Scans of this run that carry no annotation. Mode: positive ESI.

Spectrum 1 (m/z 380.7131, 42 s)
msms:
  136.0608: 1144
  145.0965: 536
  162.0762: 2483
  173.0906: 390
  188.0555: 1497
  192.0505: 1598
  206.0659: 1064
  234.0612: 1664
  252.0714: 10000
  253.0752: 393

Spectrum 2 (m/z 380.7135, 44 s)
msms:
  136.0608: 1453
  145.0965: 304
  162.0763: 2418
  173.0925: 229
  188.0556: 1416
  192.0505: 1782
  206.0659: 1121
  234.0608: 1592
  252.0717: 10000
  253.0746: 363

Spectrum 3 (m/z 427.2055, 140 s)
msms:
  91.0533: 623
  119.0480: 1372
  120.0788: 2681
  130.0868: 696
  136.0744: 10000
  137.0775: 1156
  147.1102: 775
  217.0824: 1626
  230.1472: 1566
  245.0737: 1582

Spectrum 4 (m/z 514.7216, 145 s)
msms:
  110.0709: 2769
  183.1092: 1553
  187.1069: 10000
  188.1112: 1559
  201.1237: 2133
  249.0961: 1426
  253.0893: 2491
  267.1114: 1083
  354.1368: 1130
  382.1336: 1263

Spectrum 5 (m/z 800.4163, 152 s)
msms:
  101.0713: 1880
  217.1176: 2111
  226.1178: 2351
  297.1566: 3628
  325.1846: 1526
  396.2234: 5288
  566.2939: 4106
  567.2946: 1648
  584.3018: 3269
  800.4162: 10000

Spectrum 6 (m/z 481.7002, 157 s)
msms:
  86.0970: 606
  120.0791: 946
  129.0993: 750
  136.0746: 10000
  137.0777: 1313
  201.1219: 4304
  202.1249: 551
  217.0800: 693
  250.1178: 645
  253.1156: 1145

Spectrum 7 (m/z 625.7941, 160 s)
msms:
  136.0748: 828
  393.9688: 361
  477.9891: 412
  540.0049: 1036
  541.0082: 896
  558.0151: 296
  559.0217: 325
  622.0295: 4890
  623.0320: 10000
  624.0339: 1644

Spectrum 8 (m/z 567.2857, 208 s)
msms:
  136.0747: 10000
  137.0780: 911
  207.1220: 909
  221.0899: 883
  235.1177: 3149
  265.1165: 2544
  292.1285: 915
  293.1123: 1151
  340.1978: 1274
  437.2481: 2291

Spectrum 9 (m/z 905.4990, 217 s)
msms:
  227.1000: 4104
  340.1855: 8452
  441.2336: 2257
  503.2448: 2712
  540.3018: 2581
  592.2983: 10000
  593.2975: 3320
  653.3824: 3315
  816.4479: 2332
  905.5013: 6089

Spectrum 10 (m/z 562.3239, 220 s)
msms:
  120.0791: 7881
  173.1284: 3779
  185.0909: 8198
  217.1320: 7886
  245.1281: 8555
  298.1764: 4397
  314.1485: 4792
  332.1595: 10000
  415.2552: 8193
  562.3255: 6826

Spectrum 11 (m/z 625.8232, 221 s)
msms:
  393.9705: 383
  475.9955: 335
  477.9894: 486
  540.0056: 842
  541.0085: 938
  558.0143: 333
  559.0207: 351
  622.0283: 5151
  623.0317: 10000
  624.0327: 1738

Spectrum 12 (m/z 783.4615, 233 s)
msms:
  270.1078: 4248
  271.1118: 956
  341.1810: 2771
  369.1768: 4136
  370.1790: 612
  500.2711: 10000
  501.2760: 2686
  613.3588: 758
  652.3676: 1166
  783.4619: 3418

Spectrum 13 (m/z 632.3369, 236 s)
msms:
  86.0971: 959
  120.0790: 1215
  183.1132: 1436
  212.0996: 751
  359.1678: 828
  518.7750: 989
  520.2744: 751
  536.2332: 10000
  537.2436: 2222
  538.2468: 864

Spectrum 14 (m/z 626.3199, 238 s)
msms:
  120.0795: 603
  235.1168: 331
  249.1241: 568
  277.1169: 1036
  477.9945: 298
  478.9895: 410
  541.0089: 1252
  622.0283: 457
  623.0315: 10000
  624.0344: 2773

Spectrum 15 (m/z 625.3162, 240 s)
msms:
  393.9705: 307
  455.9865: 260
  475.9930: 330
  477.9890: 462
  540.0062: 1188
  541.0092: 219
  558.0165: 458
  622.0287: 10000
  623.0322: 2612

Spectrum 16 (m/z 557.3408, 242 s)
msms:
  86.0959: 348
  183.1463: 721
  518.2263: 1127
  524.2382: 462
  536.2365: 2900
  537.2398: 1776
  538.2454: 365
  554.2460: 10000
  554.7458: 428
  555.2485: 5254

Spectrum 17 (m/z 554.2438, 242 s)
msms:
  120.0794: 336
  183.1467: 274
  211.1463: 178
  249.1223: 214
  518.2280: 643
  536.2349: 1631
  537.2435: 402
  538.2336: 295
  545.2336: 201
  554.2454: 10000

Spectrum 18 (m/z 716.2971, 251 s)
msms:
  86.0975: 953
  120.0804: 2549
  199.1026: 549
  233.1474: 642
  374.1753: 880
  427.1531: 932
  536.2409: 1051
  554.2457: 3123
  555.2525: 792
  716.2972: 10000

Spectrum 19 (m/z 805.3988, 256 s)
msms:
  120.0798: 10000
  187.1063: 8647
  215.1015: 9053
  233.1639: 2947
  261.1588: 1519
  362.1712: 8335
  363.1736: 1925
  425.2141: 1461
  554.2564: 1414
  717.3204: 2603

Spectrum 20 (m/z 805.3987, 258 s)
msms:
  120.0796: 10000
  187.1067: 6978
  215.1014: 8374
  216.1062: 1177
  233.1640: 2852
  261.1588: 1242
  362.1703: 5591
  363.1730: 1089
  425.2150: 1071
  717.3218: 1968

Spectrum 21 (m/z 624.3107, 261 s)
msms:
  393.9706: 275
  455.9867: 242
  475.9931: 262
  477.9885: 500
  540.0051: 1144
  558.0159: 425
  622.0286: 10000

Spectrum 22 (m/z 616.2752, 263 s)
msms:
  110.0709: 3716
  120.0803: 2693
  136.0735: 10000
  235.1184: 3362
  380.1687: 3962
  393.9680: 2888
  477.9893: 4561
  540.0087: 8892
  545.2453: 3855
  558.0159: 3628

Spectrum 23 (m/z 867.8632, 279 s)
msms:
  173.1273: 10000
  174.1286: 926
  201.1214: 5854
  203.1202: 880
  351.1151: 981
  362.1028: 1393
  567.1840: 1471
  680.2756: 1434
  827.3486: 1201
  867.8610: 1237

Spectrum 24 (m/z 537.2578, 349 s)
msms:
  107.0839: 931
  119.0844: 8120
  120.0886: 735
  123.0543: 10000
  124.0559: 1410
  133.0628: 386
  135.0790: 3528
  136.0826: 684
  281.1341: 624
  415.2072: 479

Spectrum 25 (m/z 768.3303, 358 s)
msms:
  308.0909: 1005
  442.2290: 3992
  443.2331: 895
  444.2260: 512
  592.2982: 10000
  593.2998: 3628
  594.2972: 1327
  610.3081: 1901
  611.3226: 833
  768.3310: 3855

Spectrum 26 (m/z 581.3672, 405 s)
msms:
  165.0900: 1123
  367.3380: 556
  371.1671: 283
  581.3664: 10000

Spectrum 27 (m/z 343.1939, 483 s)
msms:
  71.9546: 338
  110.9733: 461
  151.0036: 303
  153.0196: 349
  183.0315: 457
  211.0620: 491
  229.0695: 345
  263.0913: 296
  343.1932: 10000

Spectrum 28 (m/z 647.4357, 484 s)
msms:
  343.1936: 10000
  344.1977: 2296
  345.1971: 266
  345.2333: 217
  347.1897: 280
  361.2041: 1514
  362.2014: 429

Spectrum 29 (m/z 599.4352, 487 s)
msms:
  319.1931: 4951
  320.1985: 890
  337.2048: 10000
  338.2073: 1901
  339.2097: 275
  355.2137: 848

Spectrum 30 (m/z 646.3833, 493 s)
msms:
  161.0582: 1771
  175.1105: 378
  177.0903: 532
  217.1210: 9082
  218.1243: 1503
  261.1480: 4756
  262.1504: 994
  325.2156: 10000
  326.2189: 1825
  367.2287: 535

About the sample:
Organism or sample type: Mus musculus
Mass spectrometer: impact
Preparation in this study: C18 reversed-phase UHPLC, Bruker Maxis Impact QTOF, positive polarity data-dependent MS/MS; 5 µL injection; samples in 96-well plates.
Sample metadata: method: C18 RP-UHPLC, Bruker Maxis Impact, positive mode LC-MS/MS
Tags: GNPS, Metabolomics, mus musculus
Repository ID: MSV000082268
